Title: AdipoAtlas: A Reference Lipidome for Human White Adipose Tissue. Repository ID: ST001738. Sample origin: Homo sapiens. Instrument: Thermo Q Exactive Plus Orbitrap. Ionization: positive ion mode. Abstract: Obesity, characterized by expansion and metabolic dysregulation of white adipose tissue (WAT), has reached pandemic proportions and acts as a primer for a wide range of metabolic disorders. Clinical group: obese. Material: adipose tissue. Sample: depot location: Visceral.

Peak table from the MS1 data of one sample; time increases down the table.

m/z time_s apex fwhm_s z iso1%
214.084 386 2.1e6 13 - -
214.085 388 1.9e6 3 - -
158.027 389 2.2e7 10 - -
103.132 389 1.2e7 3 - -
141.000 389 6.9e6 5 - -
226.952 389 2.6e6 3 - -
146.980 390 4.7e6 5 - -
103.956 390 2.4e6 6 - -
1194.818 390 3.7e6 7 1 82
103.956 391 2.6e6 4 - -
1215.748 392 1.9e6 7 1 74
144.982 395 9.9e6 5 - -
214.084 395 1.9e6 10 - -
103.132 395 1.2e7 3 - -
146.980 395 4.7e6 6 - -
226.952 397 2.8e6 13 - -
158.027 397 2.3e7 3 - -
141.000 397 6.9e6 4 - -
103.956 397 2.5e6 3 - -
118.087 398 2.5e6 3 - -
149.023 398 2.4e6 15 - -
214.084 399 1.9e6 5 - -
118.087 400 2.7e6 5 - -
103.956 400 2.5e6 4 - -
103.132 401 1.3e7 7 - -
430.381 401 1.9e6 10 - -
146.980 403 4.6e6 8 - -
782.569 403 2.8e6 20 1 48
103.132 404 1.2e7 12 - -
214.084 405 2.1e6 6 - -
141.001 405 6.7e6 4 - -
118.087 405 2.6e6 11 - -
149.023 405 2.3e6 6 - -
158.027 406 2.1e7 3 - -
144.982 406 9.7e6 4 - -
103.956 408 2.6e6 5 - -
146.980 408 4.7e6 7 - -
226.952 408 2.6e6 4 - -
158.027 411 2.3e7 5 - -
141.001 411 7.2e6 5 - -
758.569 411 6.6e6 25 - -
759.573 412 3.2e6 24 1 28
149.023 412 2.3e6 11 - -
100.076 413 4.0e6 22 - -
226.952 413 2.4e6 3 - -
103.956 414 2.5e6 5 - -
214.084 414 1.9e6 14 - -
144.982 415 1.0e7 15 - -
141.001 415 6.7e6 3 - -
103.956 416 2.6e6 3 - -
561.449 418 2.0e6 9 1 39
118.087 419 2.6e6 6 - -
141.001 420 6.8e6 4 - -
103.956 420 2.5e6 4 - -
158.027 421 2.2e7 3 - -
226.952 423 2.7e6 10 - -
685.436 425 8.1e6 10 1 47
680.480 425 4.9e6 9 - -
118.087 425 2.6e6 6 - -
708.511 425 2.5e6 9 1 49
663.454 426 2.5e7 9 1 46
701.410 426 7.1e6 11 1 46
146.980 427 4.3e6 7 - -
103.956 427 2.6e6 5 - -
681.484 427 2.0e6 9 - -
158.027 428 2.2e7 3 - -
226.952 429 2.6e6 9 - -
215.089 429 2.1e6 22 - -
149.023 430 2.4e6 22 - -
214.084 430 1.9e6 15 - -
158.027 431 2.4e7 8 1 5
141.000 431 7.3e6 3 - -
146.980 433 4.8e6 7 - -
103.956 433 2.4e6 7 - -
141.000 433 6.3e6 2 - -
103.956 435 2.4e6 4 - -
100.076 436 3.8e6 16 - -
118.087 436 2.6e6 10 - -
158.027 438 2.2e7 7 - -
146.980 440 4.7e6 6 - -
103.956 440 2.7e6 8 - -
144.982 440 9.8e6 10 - -
118.087 441 2.5e6 2 - -
226.952 441 2.8e6 12 - -
118.087 443 2.7e6 5 - -
141.001 444 7.1e6 7 - -
214.084 445 2.0e6 12 - -
118.087 446 2.7e6 2 - -
144.982 446 1.0e7 2 - -
146.980 446 4.6e6 4 - -
100.076 446 4.2e6 38 - -
103.132 449 1.2e7 7 - -
141.000 449 6.9e6 4 - -
144.982 453 1.0e7 4 - -
226.952 453 2.6e6 8 - -
146.980 453 4.7e6 13 - -
118.087 454 2.6e6 10 - -
149.023 456 2.4e6 21 - -
158.027 457 2.3e7 10 - -
760.585 458 6.3e6 29 1 49
103.956 458 2.6e6 6 - -
226.952 461 2.8e6 10 - -
214.085 463 1.9e6 15 - -
158.027 464 2.2e7 4 1 7
141.001 464 7.0e6 15 - -
103.956 464 2.7e6 11 - -
146.980 465 4.7e6 2 - -
144.982 467 9.9e6 12 - -
214.084 467 2.1e6 7 - -
158.027 468 2.1e7 2 - -
118.087 468 2.5e6 4 - -
158.027 470 2.3e7 11 - -
141.001 471 7.0e6 8 - -
146.980 471 4.7e6 6 - -
563.465 473 3.0e6 12 1 42
149.023 474 2.5e6 42 - -
103.132 475 1.3e7 3 - -
214.095 475 1.9e6 37 1 10
103.956 476 2.5e6 9 - -
786.601 476 2.7e6 37 - -
146.980 477 4.6e6 9 - -
141.001 478 7.0e6 3 - -
118.087 478 2.8e6 9 - -
589.480 482 9.8e6 12 1 41
141.000 482 7.1e6 3 - -
605.454 482 5.8e6 12 1 38
118.087 482 2.7e6 6 - -
584.525 482 4.4e6 11 1 41
214.084 483 1.9e6 19 - -
158.027 483 2.3e7 4 - -
146.980 485 4.7e6 9 - -
103.956 486 2.9e6 10 - -
158.027 486 2.4e7 8 - -
141.000 486 7.1e6 6 - -
226.952 486 2.5e6 3 - -
103.132 487 1.2e7 11 - -
118.087 487 2.6e6 3 - -
144.982 488 1.0e7 12 - -
141.000 490 7.5e6 4 1 7
158.027 493 2.1e7 6 - -
118.087 493 2.7e6 7 - -
100.076 494 4.2e6 14 - -
144.982 496 1.0e7 5 - -
146.980 496 5.1e6 7 - -
103.956 496 2.5e6 6 - -
214.084 497 2.0e6 9 - -
631.470 498 7.1e6 16 - -
214.084 499 2.0e6 13 - -
146.980 499 4.4e6 3 - -
615.496 500 1.3e7 14 1 40
610.541 500 6.3e6 14 1 43
632.473 500 2.8e6 15 1 21
144.982 501 1.0e7 9 - -
146.980 501 4.6e6 3 - -
103.956 503 2.7e6 7 - -
158.027 504 2.4e7 7 - -
141.001 504 7.8e6 8 - -
100.076 504 4.0e6 8 - -
149.023 504 2.2e6 5 - -
226.952 505 2.6e6 3 - -
641.512 505 6.8e6 10 1 47
636.556 505 3.6e6 10 1 44
657.486 506 4.5e6 10 1 46
226.952 507 2.6e6 5 - -
149.023 508 2.1e6 2 - -
103.956 509 2.6e6 4 - -
103.132 511 1.2e7 2 - -
214.095 511 1.9e6 48 1 8
144.982 513 9.7e6 6 - -
146.980 513 4.8e6 4 - -
141.000 514 7.4e6 12 - -
214.084 514 2.0e6 6 - -
158.027 515 2.2e7 7 - -
103.132 515 1.3e7 7 - -
103.956 516 2.6e6 6 - -
144.982 516 1.0e7 4 - -
118.087 518 3.0e6 10 - -
214.084 518 2.2e6 10 - -
158.027 519 2.4e7 3 - -
226.952 520 2.8e6 5 - -
146.980 521 4.8e6 5 - -
103.956 521 2.6e6 7 - -
100.076 522 3.9e6 16 - -
118.087 526 2.7e6 6 - -
118.087 527 2.6e6 3 - -
149.023 527 2.4e6 19 - -
141.000 528 7.3e6 3 - -
103.956 528 2.6e6 6 1 3
146.980 530 5.0e6 7 - -
158.027 530 2.2e7 2 - -
118.087 530 2.6e6 2 - -
146.980 532 4.6e6 2 - -
100.076 532 3.9e6 8 - -
158.027 533 2.3e7 4 - -
103.956 533 2.9e6 10 - -
146.980 534 4.7e6 3 - -
214.084 536 1.9e6 8 - -
158.027 537 2.3e7 5 - -
226.952 537 3.0e6 13 - -
118.087 537 2.6e6 7 - -
141.000 538 7.3e6 16 - -
103.132 539 1.2e7 7 - -
146.980 539 4.5e6 4 - -
214.095 539 2.0e6 11 1 10
146.980 542 4.7e6 4 - -
103.956 542 2.7e6 6 - -
100.076 542 4.0e6 4 - -
118.087 542 2.8e6 13 - -
158.027 544 2.3e7 5 - -
100.076 545 4.3e6 5 - -
144.982 546 1.1e7 7 1 6
226.952 547 2.7e6 6 - -
214.085 547 2.0e6 3 - -
607.470 549 2.6e6 13 1 33
214.085 551 1.9e6 7 - -
591.496 551 4.4e6 13 1 39
149.023 552 2.5e6 12 - -
103.956 552 2.5e6 2 - -
144.982 553 1.1e7 21 - -
226.952 553 2.7e6 3 - -
158.027 554 2.3e7 6 - -
103.132 554 1.2e7 3 - -
141.000 554 7.4e6 5 - -
141.000 556 7.2e6 4 - -
103.956 556 2.6e6 6 - -
215.089 556 2.2e6 64 - -
226.952 558 2.5e6 5 - -
214.084 558 2.0e6 15 - -
313.274 558 1.9e6 14 - -
103.132 558 1.1e7 2 - -
633.486 558 1.0e7 13 1 40
617.512 559 2.2e7 13 1 41
612.556 559 1.4e7 12 1 44
339.289 559 2.2e6 14 1 23
577.519 560 2.2e6 11 1 39
118.087 560 2.5e6 8 - -
141.000 561 7.4e6 4 - -
103.132 563 1.1e7 3 - -
158.027 565 2.3e7 5 - -
146.980 565 4.7e6 16 - -
103.956 565 2.8e6 8 1 3
643.527 566 1.0e7 12 1 45
638.572 566 6.7e6 11 1 44
662.511 566 2.8e6 11 1 37
646.537 567 6.1e6 12 1 37
659.501 567 5.2e6 14 1 44
641.582 567 3.8e6 11 1 41
103.132 568 1.2e7 6 - -
118.087 569 2.5e6 4 - -
226.952 569 2.6e6 11 - -
100.076 570 4.1e6 5 - -
141.000 571 7.3e6 5 - -
144.982 572 9.7e6 4 - -
103.956 572 2.6e6 7 - -
548.504 572 1.3e7 26 - -
214.084 572 2.0e6 13 - -
570.437 573 2.8e6 27 - -
118.087 573 2.5e6 4 - -
144.982 574 1.0e7 2 - -
549.507 576 5.0e6 25 - -
553.459 576 2.1e6 27 1 41
569.433 576 7.3e6 26 - -
158.027 577 2.3e7 12 - -
103.132 577 1.2e7 6 - -
141.000 577 7.2e6 9 - -
118.087 577 2.4e6 3 - -
214.095 577 1.9e6 44 - -
226.952 579 2.8e6 11 - -
103.956 580 2.6e6 5 - -
103.132 581 1.1e7 2 - -
144.982 581 1.1e7 7 - -
146.980 582 4.7e6 8 - -
103.956 583 2.6e6 8 - -
146.980 584 5.0e6 3 - -
118.087 584 2.6e6 7 - -
214.084 585 2.2e6 7 - -
158.027 585 2.4e7 5 - -
198.185 586 1.5e7 1262 1 0
149.023 586 2.4e6 36 - -
100.076 587 4.1e6 18 - -
214.095 587 1.9e6 18 - -
118.087 587 2.6e6 3 - -
103.132 588 1.2e7 7 - -
144.982 588 1.0e7 4 - -
146.980 588 4.7e6 4 - -
141.000 589 7.2e6 8 - -
226.952 590 2.8e6 4 - -
103.956 591 2.6e6 7 - -
144.982 591 1.1e7 12 - -
215.089 591 2.3e6 58 - -
146.980 592 4.7e6 3 - -
141.000 592 6.7e6 6 - -
118.087 594 2.7e6 12 - -
158.027 595 2.4e7 8 - -
146.980 595 4.7e6 5 - -
214.084 596 2.2e6 17 - -
103.956 597 2.6e6 4 - -
158.027 598 2.4e7 4 1 7
141.000 598 7.5e6 11 - -
149.023 601 2.4e6 15 - -
158.027 602 2.3e7 4 - -
103.956 602 2.7e6 10 - -
214.085 602 1.9e6 12 - -
103.132 603 1.3e7 9 - -
144.982 603 1.1e7 7 - -
146.980 603 5.2e6 12 - -
226.952 603 2.6e6 5 - -
118.087 606 2.7e6 6 - -
158.027 608 2.4e7 7 1 7
141.000 608 7.1e6 5 - -
214.095 609 1.9e6 13 - -
146.980 611 5.0e6 6 - -
226.952 611 2.8e6 7 - -
158.027 613 2.3e7 2 - -
103.956 613 2.7e6 7 - -
103.132 614 1.1e7 2 - -
103.956 615 2.7e6 6 - -
158.027 615 2.3e7 4 - -
103.132 615 1.2e7 2 - -
214.084 615 2.0e6 13 - -
146.980 616 4.6e6 5 - -
158.027 618 2.4e7 3 - -
118.087 619 2.7e6 2 - -
226.952 620 2.9e6 16 - -
158.027 621 2.4e7 3 - -
141.001 621 7.2e6 17 1 8
103.956 621 2.7e6 7 - -
146.980 622 4.9e6 7 - -
118.087 622 2.5e6 4 - -
158.027 624 2.3e7 2 - -
158.027 627 2.2e7 4 - -
144.982 628 1.1e7 3 - -
103.956 629 2.8e6 4 - -
144.982 630 1.1e7 3 - -
146.980 630 5.2e6 5 - -
118.087 630 2.7e6 7 - -
214.095 630 2.3e6 19 - -
149.023 631 2.7e6 27 - -
141.000 632 7.4e6 9 - -
146.980 632 4.8e6 3 - -
103.956 632 2.8e6 2 - -
158.027 633 2.3e7 2 1 7
103.132 633 1.2e7 3 - -
144.982 634 1.1e7 7 - -
226.952 634 3.0e6 12 - -
118.087 634 2.5e6 3 - -
158.027 635 2.2e7 2 - -
100.076 635 4.2e6 12 - -
103.956 636 2.5e6 3 - -
146.980 637 4.9e6 6 - -
158.027 637 2.3e7 3 - -
118.087 637 2.7e6 5 - -
214.084 637 2.1e6 8 - -
103.956 640 2.5e6 3 - -
141.000 640 7.5e6 10 - -
473.321 640 6.2e6 12 1 32
146.980 640 4.5e6 6 - -
214.084 641 1.9e6 5 - -
226.952 642 2.7e6 4 - -
149.023 642 2.7e6 12 - -
158.027 645 2.4e7 8 - -
214.084 645 2.3e6 10 - -
118.087 646 2.5e6 5 - -
103.956 646 2.4e6 4 - -
144.982 648 9.4e6 8 - -
146.980 648 4.5e6 8 - -
619.527 649 2.0e6 12 1 46
226.952 651 2.8e6 8 - -
103.956 651 2.1e6 3 - -
141.000 653 7.0e6 10 - -
226.952 653 3.0e6 3 - -
118.087 653 2.5e6 8 - -
144.982 654 9.3e6 5 - -
146.980 654 3.9e6 5 - -
214.084 654 2.0e6 10 - -
645.543 655 2.6e6 13 1 41
158.027 658 2.3e7 6 - -
214.084 658 1.9e6 4 - -
141.001 659 7.1e6 5 - -
214.084 661 2.1e6 10 - -
118.087 662 2.6e6 6 - -
103.132 662 1.1e7 2 - -
141.000 664 7.2e6 4 - -
647.459 665 3.6e7 10 1 44
750.407 665 7.9e6 19 1 44
226.952 665 2.9e6 8 - -
752.404 666 3.0e6 20 - -
141.000 668 7.4e6 7 - -
214.084 669 2.2e6 7 - -
100.076 670 4.1e6 34 - -
226.952 670 2.7e6 5 - -
118.087 671 2.5e6 4 - -
144.982 672 4.5e6 2 - -
118.087 674 2.5e6 4 - -
141.000 675 7.3e6 4 - -
146.980 675 2.8e6 5 - -
144.982 677 7.0e6 5 - -
103.132 678 1.2e7 6 - -
149.023 678 2.7e6 25 - -
214.084 678 2.0e6 12 - -
